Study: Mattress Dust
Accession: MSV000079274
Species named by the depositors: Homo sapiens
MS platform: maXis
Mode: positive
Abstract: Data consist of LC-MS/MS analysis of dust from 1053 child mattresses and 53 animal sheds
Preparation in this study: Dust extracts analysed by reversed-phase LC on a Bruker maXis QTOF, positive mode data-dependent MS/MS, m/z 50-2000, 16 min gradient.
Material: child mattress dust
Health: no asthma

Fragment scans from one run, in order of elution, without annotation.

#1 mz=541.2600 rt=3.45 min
539.2715 5
541.2587 100

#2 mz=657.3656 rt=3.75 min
657.1478 1
657.3660 100

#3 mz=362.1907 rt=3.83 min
359.6805 80
362.1950 100

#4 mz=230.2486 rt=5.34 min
186.2239 12
230.2478 100

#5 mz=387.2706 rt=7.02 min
136.9254 5
254.2496 15
268.2613 9
387.2704 100

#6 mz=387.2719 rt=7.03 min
115.0925 4
254.2483 25
255.2544 5
268.2653 19
269.2666 8
385.2948 4
387.2714 100

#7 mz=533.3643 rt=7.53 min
483.3023 3
533.3645 100

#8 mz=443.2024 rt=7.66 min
142.9394 23
363.2464 5
443.2030 100

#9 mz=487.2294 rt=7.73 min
142.9415 5
255.2336 5
365.1453 19
367.2830 10
368.2877 6
383.1537 16
401.1667 12
402.1660 7
407.2753 6
419.1783 27
420.1768 7
437.1888 10
487.2286 100

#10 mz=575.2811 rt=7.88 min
149.0232 4
455.3301 9
456.3313 5
575.2803 100

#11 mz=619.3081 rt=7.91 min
499.3585 12
500.3641 3
539.3417 3
540.3405 2
619.3093 100

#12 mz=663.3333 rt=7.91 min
543.3871 5
544.3986 3
661.4056 4
663.3337 100

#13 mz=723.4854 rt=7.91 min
177.1157 5
723.4815 100

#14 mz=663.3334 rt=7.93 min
543.3869 5
544.3962 2
561.3892 2
563.3915 2
661.3852 6
663.3344 100

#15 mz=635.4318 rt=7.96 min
633.3369 5
635.4311 100

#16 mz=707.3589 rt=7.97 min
707.3600 100
707.4528 5

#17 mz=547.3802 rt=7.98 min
547.3795 100

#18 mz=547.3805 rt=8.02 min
545.2867 11
547.3804 100

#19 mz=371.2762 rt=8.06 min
283.2624 15
324.3272 3
371.2763 100

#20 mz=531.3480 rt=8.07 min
227.2022 2
531.3483 100

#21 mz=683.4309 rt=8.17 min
597.3116 4
683.4317 100

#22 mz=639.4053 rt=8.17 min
639.3224 4
639.4067 100

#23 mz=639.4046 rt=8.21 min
639.4043 100

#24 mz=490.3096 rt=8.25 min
133.0871 9
144.0800 11
177.1115 8
333.1890 7
487.3000 6
487.3539 11
487.8087 7
490.3087 100

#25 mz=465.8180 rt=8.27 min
133.0859 11
144.0804 7
199.0927 5
205.0850 5
333.1941 6
337.1609 9
377.2018 11
435.2106 5
463.3022 100
464.3028 65

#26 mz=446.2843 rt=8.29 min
177.1080 13
443.2753 13
443.3318 14
444.2868 10
446.2829 100

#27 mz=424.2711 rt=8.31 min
339.2206 19
385.1802 27
424.2727 100

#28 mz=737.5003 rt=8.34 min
737.4992 100

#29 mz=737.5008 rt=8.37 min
737.5000 100

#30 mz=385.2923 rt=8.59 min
297.2783 18
298.2817 4
299.2835 2
324.3264 2
385.2909 100
